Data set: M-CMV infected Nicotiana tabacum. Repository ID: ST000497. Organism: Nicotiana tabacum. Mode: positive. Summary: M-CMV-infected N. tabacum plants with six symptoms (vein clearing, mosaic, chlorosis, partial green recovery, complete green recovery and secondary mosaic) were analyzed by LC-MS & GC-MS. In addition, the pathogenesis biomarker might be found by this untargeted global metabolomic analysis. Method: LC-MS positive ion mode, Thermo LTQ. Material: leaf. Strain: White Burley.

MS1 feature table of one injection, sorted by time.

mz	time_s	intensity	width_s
315.3	201	1.8e4	2
238.3	202	2.9e4	3
642.3	202	5.5e4	1
647.5	202	4.8e4	2
520.2	202	3.0e4	3
564.4	202	4.7e4	3
85.0	202	2.9e4	35
129.1	202	2.5e4	17
160.1	202	2.0e4	48
494.7	202	1.7e4	2
586.4	203	4.8e4	3
268.2	203	3.9e4	2
343.3	203	6.0e4	2
251.2	203	3.2e4	2
229.2	203	3.0e4	2
365.3	203	2.9e4	2
459.5	203	2.7e4	3
412.6	203	2.0e4	3
257.3	203	1.7e4	3
430.0	204	8.2e4	2
717.7	204	3.6e4	3
435.4	204	3.4e4	2
411.4	204	2.3e4	3
252.2	204	1.7e4	3
260.3	204	3.0e4	2
536.2	204	2.7e4	5
495.1	204	2.3e4	2
857.3	204	1.9e4	4
535.3	204	1.8e4	5
434.1	205	2.7e4	3
544.4	205	2.6e4	2
856.8	205	2.3e4	3
543.5	205	2.2e4	2
552.8	205	1.9e4	3
449.4	205	1.7e4	4
552.2	205	1.9e4	3
551.7	205	1.7e4	4
119.0	206	2.6e4	23
717.0	206	2.4e4	2
471.4	206	2.2e4	3
740.5	206	1.7e4	4
573.5	206	1.6e4	6
298.1	206	5.9e4	2
270.2	206	5.6e4	4
344.3	206	3.7e4	4
462.6	206	1.7e4	3
518.3	206	8.0e4	3
272.2	206	3.7e4	3
483.3	206	2.8e4	8
523.4	206	2.6e4	2
688.0	206	2.2e4	3
157.1	206	2.2e4	22
547.3	206	1.8e4	7
182.9	207	4.9e4	3
303.5	207	4.3e4	11
173.0	207	4.2e4	3
174.1	207	2.2e4	6
162.1	207	1.6e4	3
484.1	207	2.3e4	3
482.7	207	1.9e4	6
219.1	208	2.9e4	3
213.1	208	2.5e4	10
192.1	208	7.5e4	2
608.5	208	3.3e4	3
418.2	208	2.7e4	2
313.2	208	2.4e4	3
175.1	208	2.3e4	3
359.2	208	2.3e4	2
533.1	209	2.8e4	4
350.4	209	2.0e4	2
499.8	209	1.9e4	2
378.2	209	5.1e4	2
288.1	209	2.6e4	3
383.3	209	1.9e4	2
384.3	209	1.8e4	3
232.1	209	3.0e4	4
487.4	209	2.7e4	2
647.5	209	2.4e4	2
176.1	209	2.3e4	6
664.2	209	2.3e4	3
328.3	209	2.2e4	2
377.3	209	2.0e4	2
224.1	209	1.9e4	9
482.2	210	2.8e4	2
440.8	210	2.2e4	5
208.1	210	2.1e4	5
538.2	210	3.4e4	2
292.3	210	3.4e4	2
368.3	210	2.0e4	3
431.5	211	2.4e4	9
326.1	211	6.4e4	3
331.3	211	2.7e4	4
327.2	212	3.5e4	2
321.4	212	2.0e4	4
366.4	212	1.9e4	4
305.2	212	7.8e4	2
322.2	212	2.2e4	3
424.3	212	1.8e4	5
395.3	212	1.8e4	4
588.4	212	1.7e4	3
306.2	212	3.0e4	6
394.3	212	2.0e4	2
569.7	213	9.2e4	2
388.4	213	6.9e4	3
580.6	213	2.3e4	2
412.2	213	2.2e4	4
778.2	213	2.0e4	3
433.5	213	1.7e4	4
468.2	213	8.6e4	2
94.1	213	3.6e4	48
335.3	213	3.3e4	2
285.2	213	2.9e4	2
518.2	214	5.1e4	3
344.3	214	4.4e4	2
345.3	214	2.4e4	5
840.4	214	2.3e4	3
535.7	214	1.7e4	3
89.1	214	1.7e4	15
316.2	215	7.6e4	3
178.2	215	4.9e4	2
436.3	215	2.6e4	5
313.3	215	2.2e4	3
505.3	215	1.6e4	18
166.2	215	8.7e4	2
379.3	215	7.0e4	4
216.2	215	3.5e4	2
337.3	215	2.8e4	5
342.5	215	2.5e4	4
406.1	215	2.5e4	2
841.1	215	2.3e4	2
451.2	215	2.3e4	2
355.3	215	2.3e4	4
298.1	215	2.1e4	6
276.4	215	1.8e4	5
320.2	215	1.7e4	2
165.2	215	6.7e4	3
413.3	215	6.3e4	2
447.0	215	6.3e4	3
411.4	215	4.5e4	2
346.3	215	3.3e4	2
593.5	215	3.3e4	2
303.6	215	2.9e4	2
445.3	215	2.8e4	3
426.4	215	2.7e4	7
319.3	215	2.6e4	2
616.2	215	2.3e4	4
353.3	215	2.2e4	2
601.3	215	2.2e4	4
660.3	215	2.1e4	2
538.2	215	2.0e4	3
444.2	215	1.9e4	3
605.0	215	1.9e4	4
356.4	215	1.8e4	6
354.3	215	1.8e4	4
464.6	215	1.7e4	5
803.2	215	1.7e4	3
610.9	216	7.5e4	3
315.3	216	7.2e4	4
612.1	216	6.8e4	2
596.2	216	5.4e4	2
412.6	216	5.0e4	2
597.2	216	5.0e4	3
220.1	216	4.9e4	3
381.3	216	4.6e4	3
188.1	216	4.1e4	3
598.1	216	3.5e4	2
414.4	216	3.5e4	3
314.4	216	3.4e4	3
418.3	216	3.2e4	4
324.4	216	3.0e4	4
599.1	216	3.0e4	2
417.4	216	3.0e4	3
348.4	216	2.9e4	5
645.4	216	2.8e4	2
268.1	216	2.7e4	2
457.7	216	2.5e4	3
668.5	216	2.4e4	2
568.4	216	2.3e4	3
352.2	216	2.3e4	8
453.4	216	2.2e4	4
877.9	216	2.1e4	1
511.4	216	2.0e4	6
551.5	216	1.9e4	1
712.7	216	1.8e4	4
328.4	216	1.6e4	2
446.1	216	7.1e4	3
595.2	216	7.1e4	3
315.1	216	7.0e4	3
594.1	216	5.8e4	3
415.3	216	5.8e4	2
228.0	216	5.5e4	2
579.2	216	5.5e4	3
448.1	216	5.3e4	2
525.5	216	4.8e4	1
449.0	216	4.3e4	4
416.4	216	4.1e4	3
456.8	216	3.7e4	1
580.2	216	3.6e4	2
523.5	216	3.6e4	4
450.0	216	3.4e4	4
